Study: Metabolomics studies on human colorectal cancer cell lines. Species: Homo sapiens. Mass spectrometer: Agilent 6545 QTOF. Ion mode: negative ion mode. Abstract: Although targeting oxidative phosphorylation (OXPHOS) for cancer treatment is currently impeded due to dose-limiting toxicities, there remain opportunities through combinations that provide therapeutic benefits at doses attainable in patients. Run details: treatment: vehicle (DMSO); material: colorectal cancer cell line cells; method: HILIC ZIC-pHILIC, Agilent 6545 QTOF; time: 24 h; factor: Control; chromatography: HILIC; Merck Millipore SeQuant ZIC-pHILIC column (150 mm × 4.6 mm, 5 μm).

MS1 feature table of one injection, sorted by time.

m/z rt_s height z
109.041 1036 6.1e3 -
313.133 1036 4.9e3 -
291.130 1036 4.5e3 -
207.036 1036 3.8e3 -
573.016 1036 2.5e3 -
448.028 1036 2.4e3 -
108.025 1036 2.4e3 -
270.076 1037 1.1e4 -
313.112 1037 9.8e3 -
448.002 1037 4.9e3 -
109.054 1037 3.3e3 -
594.992 1037 3.1e3 -
320.025 1037 2.2e3 -
84.046 1037 3.8e3 -
205.088 1037 2.5e3 -
292.078 1038 5.9e3 -
291.152 1038 2.4e3 -
439.052 1038 2.3e3 -
80.966 1039 2.2e3 -
161.045 1039 9.1e3 -
78.959 1039 4.2e3 -
314.040 1039 3.2e3 -
207.055 1039 2.2e3 -
312.093 1039 2.2e3 -
133.047 1040 4.9e3 -
444.995 1040 2.3e3 -
115.004 1041 9.4e3 -
205.071 1041 5.6e3 -
273.005 1041 2.4e3 -
796.102 1041 2.3e3 -
319.025 1041 7.6e3 -
304.090 1041 6.4e3 1
114.020 1041 6.0e3 -
115.017 1041 4.4e3 -
319.047 1041 3.7e3 -
428.025 1041 2.4e3 -
81.964 1041 2.4e3 -
313.000 1041 2.1e3 -
305.071 1041 2.1e3 -
267.071 1043 9.3e3 1
161.061 1043 4.9e3 -
900.061 1043 2.3e3 1
336.897 1043 2.8e3 -
87.009 1044 2.3e3 -
753.068 1045 9.2e3 -
81.954 1045 5.0e3 -
324.031 1045 3.1e3 -
775.050 1045 8.8e3 1
267.090 1045 5.0e3 -
1046.008 1045 3.6e3 1
279.045 1045 3.3e3 -
224.023 1046 6.1e3 -
299.969 1046 2.3e3 -
274.102 1046 2.2e3 -
133.034 1047 1.0e4 -
114.033 1047 3.6e3 -
922.043 1047 3.0e3 -
164.000 1047 2.7e3 -
279.026 1047 6.8e3 -
487.098 1047 5.0e3 -
271.023 1048 6.1e3 -
297.991 1048 6.1e3 -
154.012 1048 4.4e3 -
224.041 1048 3.6e3 -
819.012 1048 3.1e3 1
154.030 1048 2.8e3 -
487.123 1048 2.5e3 -
711.048 1049 4.9e3 1
494.045 1049 3.1e3 -
377.945 1049 2.3e3 -
635.119 1049 2.2e3 -
302.532 1049 4.9e3 2
754.070 1049 2.9e3 -
302.553 1049 2.6e3 -
322.043 1049 2.5e3 -
243.098 1049 2.4e3 -
563.067 1049 2.4e3 -
633.071 1049 2.4e3 -
313.043 1050 2.6e3 -
293.175 1050 2.6e3 -
444.995 1050 2.5e3 -
783.072 1050 2.1e3 -
797.031 1051 4.7e3 1
709.048 1051 3.8e3 -
631.071 1051 2.5e3 -
131.060 1051 1.0e4 -
632.069 1051 8.5e3 -
651.067 1051 2.2e3 1
274.105 1051 2.2e3 -
732.027 1052 2.3e3 -
375.949 1053 9.0e3 -
208.985 1053 3.7e3 -
345.003 1053 2.7e3 -
111.019 1055 3.1e3 -
614.057 1055 2.6e3 -
278.041 1055 2.3e3 -
614.140 1056 3.6e3 -
282.038 1056 3.0e3 -
335.935 1056 2.4e3 -
639.044 1056 2.5e3 -
113.049 1056 2.2e3 -
321.128 1057 2.9e3 -
777.981 1058 3.9e3 -
234.922 1058 3.3e3 -
215.051 1059 3.7e3 -
140.012 1059 3.3e3 -
755.999 1060 5.7e3 -
693.995 1060 2.8e3 -
444.993 1061 2.4e3 -
118.064 1061 2.3e3 -
673.021 1062 2.7e3 -
236.029 1063 2.4e3 -
118.051 1064 4.3e3 -
147.044 1064 8.2e3 -
99.009 1064 3.6e3 -
307.111 1064 2.9e3 -
129.032 1064 2.5e3 -
987.009 1065 3.1e3 -
79.004 1065 2.2e3 -
352.097 1066 3.1e3 -
112.040 1066 2.6e3 -
129.019 1066 4.7e3 -
60.994 1067 8.6e3 -
61.003 1067 5.0e3 -
469.942 1067 2.7e3 -
292.911 1067 2.6e3 -
99.021 1067 2.4e3 -
174.958 1068 9.0e3 -
73.030 1068 3.4e3 -
310.900 1068 3.7e3 -
334.916 1070 4.9e3 -
506.830 1071 4.1e3 -
394.997 1071 2.5e3 -
127.026 1071 2.3e3 -
173.974 1072 6.3e3 -
331.000 1072 2.6e3 -
612.793 1074 2.8e3 -
334.146 1074 2.3e3 -
334.124 1075 3.5e3 -
189.031 1075 3.1e3 -
400.889 1076 4.6e3 -
440.860 1076 5.7e3 -
824.720 1076 2.3e3 -
82.976 1076 2.2e3 -
400.867 1077 9.3e3 -
294.923 1077 6.9e3 -
228.949 1077 6.4e3 -
334.894 1078 9.8e3 -
440.882 1078 3.0e3 -
144.027 1079 2.1e3 -
188.955 1080 7.4e3 -
188.017 1080 3.2e3 -
74.036 1081 6.2e3 -
231.079 1081 2.3e3 -
443.908 1081 2.1e3 -
278.000 1082 2.9e3 -
546.822 1082 2.8e3 -
231.060 1083 4.1e3 -
189.012 1083 3.9e3 -
188.035 1083 3.1e3 -
322.066 1083 2.4e3 -
122.982 1083 1.1e4 -
154.037 1084 3.0e3 -
257.930 1084 2.3e3 -
400.890 1085 4.3e3 -
156.960 1086 2.9e3 -
162.960 1087 3.5e3 -
126.031 1087 2.1e3 -
325.113 1087 5.9e3 -
417.095 1087 2.9e3 -
144.975 1089 3.1e3 -
388.108 1090 2.2e3 -
322.043 1091 5.9e3 1
322.064 1091 2.7e3 -
325.133 1092 3.3e3 -
352.861 1095 3.9e3 -
158.944 1095 2.4e3 -
111.001 1095 2.4e3 -
560.899 1096 6.2e3 -
337.925 1096 4.3e3 -
352.097 1096 3.1e3 -
118.951 1096 2.3e3 -
603.987 1096 2.2e3 -
458.826 1097 2.3e3 -
257.924 1097 2.2e3 -
220.935 1097 2.3e3 -
224.915 1099 2.9e3 -
1005.008 1099 2.5e3 -
264.907 1099 2.2e3 -
145.014 1100 4.8e3 -
101.025 1101 5.2e3 -
101.037 1101 2.3e3 -
436.843 1102 2.5e3 -
259.022 1102 9.1e3 -
382.549 1103 2.9e3 -
231.004 1104 2.6e3 -
286.889 1104 3.0e3 -
560.898 1105 6.0e3 -
852.103 1105 2.2e3 1
260.917 1105 2.1e3 -
103.004 1106 5.7e3 -
103.016 1106 3.3e3 -
86.012 1106 3.9e3 -
238.978 1108 3.5e3 -
549.950 1108 2.9e3 -
527.969 1109 5.5e3 -
134.046 1111 4.3e3 -
506.991 1111 3.4e3 -
571.929 1112 2.7e3 -
417.094 1112 3.2e3 -
334.061 1112 2.4e3 -
603.985 1114 2.1e3 -
115.934 1115 2.5e3 -
333.079 1116 9.5e3 -
257.929 1116 3.0e3 -
445.051 1116 2.7e3 -
289.032 1116 2.2e3 -
560.899 1117 5.8e3 -
128.021 1118 3.6e3 -
352.097 1118 2.5e3 -
87.009 1120 2.4e3 -
400.889 1120 3.1e3 -
236.988 1122 3.1e3 -
228.949 1123 5.3e3 -
154.994 1123 3.1e3 -
116.021 1123 2.4e3 -
71.024 1125 9.1e3 -
89.037 1127 1.1e4 1
238.981 1127 4.1e3 -
163.025 1127 3.0e3 -
402.994 1131 6.5e3 1
417.095 1131 3.7e3 -
403.017 1132 3.5e3 -
241.011 1134 2.9e3 -
424.975 1134 2.5e3 -
120.053 1135 4.2e3 -
174.971 1135 5.2e3 -
306.096 1135 4.1e3 -
630.991 1135 2.3e3 -
587.029 1136 3.9e3 1
281.003 1136 2.9e3 -
566.048 1136 2.9e3 -
231.004 1137 2.9e3 -
609.010 1137 2.9e3 -
100.934 1137 2.7e3 -
339.924 1137 2.2e3 -
380.013 1139 2.5e3 -
196.903 1139 2.4e3 -
233.019 1140 2.8e3 -
417.095 1141 3.7e3 -
194.939 1141 3.1e3 -
560.899 1142 5.0e3 -
100.986 1142 3.0e3 -
260.920 1142 2.2e3 -
353.078 1142 2.1e3 -
234.922 1143 5.4e3 1
337.925 1145 3.9e3 -
234.923 1145 6.3e3 -
138.942 1146 2.5e3 -
189.051 1147 4.6e3 -
189.069 1147 2.5e3 -
380.975 1147 2.9e3 -
362.049 1148 7.9e3 -
362.072 1148 4.2e3 1
115.921 1150 3.7e3 -
257.930 1150 2.6e3 -
137.936 1151 2.6e3 -
331.000 1152 2.7e3 -
131.007 1153 2.2e3 -
258.921 1154 9.0e3 -
214.914 1154 3.2e3 -
136.951 1154 1.1e4 -
155.947 1154 1.0e4 -
242.961 1154 4.4e3 -
418.078 1154 2.6e3 -
603.985 1154 2.2e3 -
310.901 1156 6.8e3 -
275.088 1156 3.7e3 1
238.995 1156 2.7e3 -
562.898 1156 2.6e3 -
391.906 1157 2.2e3 -
306.097 1158 3.8e3 -
292.911 1158 5.9e3 -
258.940 1158 4.8e3 -
352.097 1158 4.0e3 1
234.940 1158 3.7e3 -
313.951 1158 2.6e3 -
370.868 1158 2.6e3 -
90.022 1158 2.4e3 -
418.075 1158 2.4e3 -
292.890 1159 1.0e4 -
293.890 1159 2.9e3 -
156.947 1160 7.5e3 -
313.929 1160 4.9e3 -
425.079 1160 3.1e3 -
194.906 1160 2.7e3 -
199.954 1160 2.2e3 -
155.962 1160 5.4e3 -
417.095 1160 5.1e3 -
350.869 1160 2.6e3 -
233.924 1161 8.0e3 -
233.942 1162 4.8e3 -
120.053 1162 4.5e3 -
190.014 1162 5.8e3 -
111.001 1162 2.1e3 -
190.031 1163 3.0e3 -
302.927 1163 2.8e3 -
205.069 1163 2.1e3 -
325.183 1164 2.3e3 -
189.031 1164 2.5e3 -
310.876 1165 3.2e3 -
221.059 1165 2.7e3 -
137.987 1165 2.3e3 -
311.168 1166 2.4e3 -
352.097 1166 3.9e3 -
242.069 1166 2.3e3 -
421.065 1167 6.7e3 -
744.081 1167 5.4e3 1
242.051 1167 4.1e3 -
371.559 1167 3.1e3 -
371.538 1168 5.2e3 -
234.022 1168 2.7e3 -
239.158 1168 2.7e3 -
394.997 1168 2.5e3 -
61.999 1170 8.1e3 -
299.009 1170 2.9e3 -
132.030 1170 2.2e3 -
237.142 1171 5.1e3 -
298.988 1171 4.5e3 -
316.998 1171 2.8e3 -
78.978 1171 2.4e3 -
170.997 1171 2.3e3 -
146.041 1171 2.2e3 -
155.081 1171 2.1e3 -
238.978 1173 5.2e3 -
93.046 1173 2.5e3 -
241.029 1173 7.4e3 -
241.051 1173 5.0e3 -
129.019 1173 3.6e3 -
215.050 1174 3.2e3 -
267.159 1174 2.8e3 -
182.063 1174 2.6e3 -
562.898 1174 2.3e3 -
162.049 1175 7.5e3 -
81.046 1175 2.2e3 -
239.041 1175 8.5e3 -
215.032 1175 5.4e3 -
113.037 1175 3.3e3 -
293.175 1175 2.7e3 -
307.001 1175 2.4e3 -
117.033 1176 7.7e3 -
201.055 1176 7.7e3 -
113.024 1176 5.4e3 1
118.051 1176 3.1e3 -
222.014 1176 2.7e3 -
205.052 1177 8.7e3 -
282.033 1177 5.7e3 -
284.032 1177 3.4e3 -
283.048 1177 1.0e4 -
223.064 1177 4.6e3 -
85.041 1177 4.4e3 -
204.056 1177 2.8e3 -
360.142 1178 1.1e4 -
101.025 1178 9.0e3 -
71.014 1178 7.5e3 -
101.036 1178 3.9e3 -
71.025 1178 3.8e3 -
244.905 1178 3.3e3 -
361.028 1178 2.7e3 -
99.021 1179 1.1e4 1
125.038 1179 1.1e4 -
223.045 1179 9.2e3 1
361.006 1179 4.5e3 1
240.024 1179 2.5e3 -
221.029 1179 9.6e3 -
73.030 1179 4.3e3 -
352.097 1179 3.0e3 -
371.536 1179 2.9e3 -
366.107 1179 2.6e3 -
257.924 1179 2.1e3 -
159.030 1180 7.6e3 -
141.034 1180 6.7e3 -
205.069 1180 4.8e3 -
159.045 1180 4.1e3 -
83.014 1180 3.3e3 -
367.104 1181 1.0e4 -
177.040 1181 5.1e3 -
611.142 1181 4.8e3 1
79.019 1181 2.3e3 -
367.126 1181 5.3e3 -
217.011 1181 4.5e3 -
322.976 1181 3.7e3 -
143.035 1181 3.3e3 -
334.124 1181 2.4e3 -
85.030 1182 8.1e3 -
155.080 1182 2.5e3 -
169.098 1182 2.4e3 -
126.028 1182 2.1e3 -
217.029 1183 3.9e3 -
361.145 1183 3.1e3 -
